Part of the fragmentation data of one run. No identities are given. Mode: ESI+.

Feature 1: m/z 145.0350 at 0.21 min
{"peaks": [[68.963,12],[78.997,13],[84.960,379],[85.963,18],[97.008,115],[102.970,86],[103.956,10],[120.981,20],[121.966,84],[122.019,999],[126.955,22],[145.035,16]]}

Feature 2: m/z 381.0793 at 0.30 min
{"peaks": [[66.945,13],[70.065,24],[84.081,28],[88.970,11],[89.025,12],[110.071,30],[130.086,15],[154.083,17],[156.094,13],[173.030,16],[204.018,21],[240.024,17],[242.003,14],[381.079,999]]}

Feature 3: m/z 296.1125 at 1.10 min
{"peaks": [[70.065,92],[72.081,50],[84.081,221],[86.096,999],[87.100,71],[107.049,90],[114.055,180],[120.081,55],[123.079,49],[130.085,47],[132.081,872],[152.998,41],[165.054,65],[178.086,263],[191.118,48],[195.113,40],[215.904,42],[232.926,41],[249.162,43],[250.107,787],[261.076,150],[296.111,510]]}

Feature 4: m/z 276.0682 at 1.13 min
{"peaks": [[54.082,19],[70.065,48],[72.081,26],[84.045,37],[84.081,35],[86.096,30],[116.071,29],[116.107,53],[120.081,26],[144.081,44],[152.071,42],[159.091,35],[166.086,23],[192.066,27],[194.081,36],[216.123,42],[231.112,57],[249.917,25],[276.069,999]]}

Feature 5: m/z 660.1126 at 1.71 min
{"peaks": [[220.028,12],[238.038,90],[246.007,47],[256.050,47],[264.018,891],[265.021,38],[282.028,999],[283.031,47],[287.034,11],[300.038,33],[453.060,932],[454.063,71],[471.071,52]]}

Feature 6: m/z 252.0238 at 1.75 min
{"peaks": [[59.085,29],[76.882,40],[163.087,81],[175.074,59],[193.099,38],[207.076,344],[233.093,277],[234.096,49],[235.097,170],[236.947,40],[252.024,999]]}

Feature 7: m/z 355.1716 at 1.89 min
{"peaks": [[70.065,129],[72.081,70],[84.081,131],[86.096,80],[221.055,63],[281.017,55],[284.101,67],[348.206,59],[355.175,999]]}

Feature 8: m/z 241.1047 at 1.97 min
{"peaks": [[84.081,26],[162.055,42],[177.139,401],[187.871,27],[195.113,25],[205.133,133],[223.144,563],[241.105,999]]}

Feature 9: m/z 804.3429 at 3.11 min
{"peaks": [[70.065,171],[80.978,67],[181.234,70],[222.185,874],[235.922,70],[240.196,999],[258.207,152],[277.068,85],[295.061,83],[307.059,105],[309.076,102],[325.069,87],[347.193,91],[391.080,97]]}

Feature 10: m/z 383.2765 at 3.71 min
{"peaks": [[70.065,22],[72.081,137],[95.086,41],[107.086,24],[115.086,19],[119.049,67],[147.044,920],[148.048,48],[149.060,43],[218.117,188],[219.150,24],[220.133,121],[235.144,79],[237.160,102],[263.139,24],[273.159,49],[301.154,470],[301.187,18],[302.157,70],[351.089,18],[365.194,45],[383.278,999]]}

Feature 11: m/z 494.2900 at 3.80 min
{"peaks": [[86.097,26],[98.060,50],[108.048,892],[121.101,25],[146.058,67],[147.066,91],[184.074,96],[202.084,918],[203.087,56],[305.226,58],[313.152,29],[323.235,32],[325.153,79],[333.219,29],[351.233,110],[369.141,103],[369.242,82],[412.282,30],[429.281,112],[430.295,999],[431.298,138],[494.294,291]]}

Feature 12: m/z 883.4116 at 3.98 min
{"peaks": [[72.081,107],[137.060,171],[169.098,39],[179.070,22],[201.054,145],[250.143,108],[256.060,125],[267.170,42],[291.064,140],[297.120,21],[298.107,117],[315.134,106],[323.091,999],[324.094,76],[421.177,12],[422.159,131],[439.186,169],[493.196,36],[589.257,23],[617.247,55],[618.253,11]]}

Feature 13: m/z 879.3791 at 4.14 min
{"peaks": [[72.081,38],[117.033,15],[145.028,245],[177.055,999],[178.058,49],[201.055,21],[205.048,16],[248.127,62],[256.061,11],[265.154,11],[291.063,81],[315.099,10],[323.091,331],[324.095,11],[411.190,84],[422.159,38],[439.186,185],[440.191,15],[587.233,16],[615.236,16]]}

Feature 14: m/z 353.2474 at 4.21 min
{"peaks": [[81.070,292],[93.070,248],[95.086,303],[105.070,235],[107.085,281],[119.085,278],[123.080,218],[143.086,221],[145.101,245],[157.101,384],[159.117,344],[183.117,266],[185.132,215],[197.132,358],[199.148,248],[209.132,227],[211.148,444],[225.164,282],[235.148,238],[253.195,214],[317.227,299],[335.236,999]]}

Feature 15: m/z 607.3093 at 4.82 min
{"peaks": [[70.065,96],[81.054,86],[138.052,93],[150.090,76],[238.083,162],[289.153,163],[319.162,158],[351.170,85],[464.249,122],[508.858,108],[510.255,161],[604.582,83],[607.310,999]]}

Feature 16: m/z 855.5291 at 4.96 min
{"peaks": [[51.024,27],[54.918,30],[80.035,31],[191.069,40],[365.206,44],[411.219,172],[429.233,81],[447.243,999],[448.246,89],[465.252,979],[466.254,52],[650.624,44],[743.491,45]]}

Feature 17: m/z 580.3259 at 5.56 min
{"peaks": [[127.911,26],[146.060,149],[162.055,999],[180.779,27],[190.049,405],[208.061,755],[209.063,35],[326.258,27],[355.262,555],[356.267,68],[532.636,34]]}

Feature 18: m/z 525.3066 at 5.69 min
{"peaks": [[63.962,28],[184.075,999],[269.165,500],[297.158,321],[390.751,41]]}

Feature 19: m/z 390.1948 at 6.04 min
{"peaks": [[81.070,47],[95.085,53],[215.175,31],[227.057,32],[331.157,175],[349.168,999],[350.171,114],[367.179,702]]}

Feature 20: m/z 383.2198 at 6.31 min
{"peaks": [[52.995,49],[62.982,72],[95.085,61],[118.113,61],[230.072,72],[312.064,73],[319.206,71],[323.195,97],[341.206,999],[342.209,377],[383.219,710]]}

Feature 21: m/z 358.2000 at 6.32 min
{"peaks": [[52.908,10],[56.965,56],[93.071,11],[95.086,21],[133.101,14],[175.144,12],[193.123,12],[317.178,467],[318.182,14],[335.189,999],[336.192,64],[353.199,186],[358.205,54]]}

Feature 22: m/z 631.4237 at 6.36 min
{"peaks": [[317.178,477],[318.182,13],[335.189,999],[336.192,74],[353.200,172],[358.202,41],[595.397,11]]}

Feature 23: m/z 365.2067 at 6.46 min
{"peaks": [[55.946,132],[62.982,164],[78.873,156],[209.833,180],[343.153,184],[347.259,851],[365.209,999]]}

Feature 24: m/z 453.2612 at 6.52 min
{"peaks": [[95.085,16],[109.100,15],[115.036,940],[147.186,15],[165.090,14],[361.272,92],[453.260,999]]}

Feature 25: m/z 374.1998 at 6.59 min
{"peaks": [[53.018,11],[56.965,15],[78.055,13],[333.173,520],[334.177,54],[351.184,999],[352.188,72],[369.195,268],[370.200,20],[374.200,19]]}

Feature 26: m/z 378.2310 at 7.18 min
{"peaks": [[85.891,39],[115.917,46],[166.201,51],[337.203,574],[355.216,999],[356.219,235],[373.226,88],[378.233,53]]}

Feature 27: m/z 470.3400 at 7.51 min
{"peaks": [[71.893,32],[90.977,38],[149.920,36],[321.276,629],[470.338,999]]}

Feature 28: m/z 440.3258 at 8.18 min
{"peaks": [[58.959,12],[74.102,13],[78.040,16],[95.950,15],[148.075,14],[158.034,166],[305.280,100],[380.244,15],[440.326,999]]}

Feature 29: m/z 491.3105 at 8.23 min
{"peaks": [[57.070,69],[90.977,86],[157.113,67],[173.010,71],[233.937,73],[328.312,79],[341.243,413],[364.291,78],[448.513,97],[491.309,999]]}

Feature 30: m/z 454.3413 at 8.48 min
{"peaks": [[65.996,13],[172.049,151],[213.089,30],[242.955,17],[305.282,105],[399.362,15],[407.695,19],[454.341,999]]}

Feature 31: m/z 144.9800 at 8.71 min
{"peaks": [[62.929,210],[103.956,105],[121.966,999],[144.982,50]]}

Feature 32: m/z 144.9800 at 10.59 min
{"peaks": [[62.929,177],[103.955,109],[121.966,999],[125.114,36],[144.982,38]]}

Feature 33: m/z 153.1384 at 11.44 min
{"peaks": [[61.012,31],[88.004,63],[89.002,324],[98.007,166],[101.011,47],[101.897,30],[112.018,40],[117.959,39],[126.066,32],[149.927,28],[153.139,999]]}

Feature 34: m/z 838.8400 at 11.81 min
{"peaks": [[90.977,421],[158.964,529],[167.075,25],[226.952,999],[362.927,68],[380.133,29],[430.917,42],[484.905,29],[721.577,32]]}

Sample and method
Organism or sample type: Homo sapiens
Acquired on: Q Exactive
Preparation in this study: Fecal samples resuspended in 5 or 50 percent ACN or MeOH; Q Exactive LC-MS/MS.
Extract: 5% methanol
Material: feces
Project: Fecal characterization test dataset
Keywords: feces
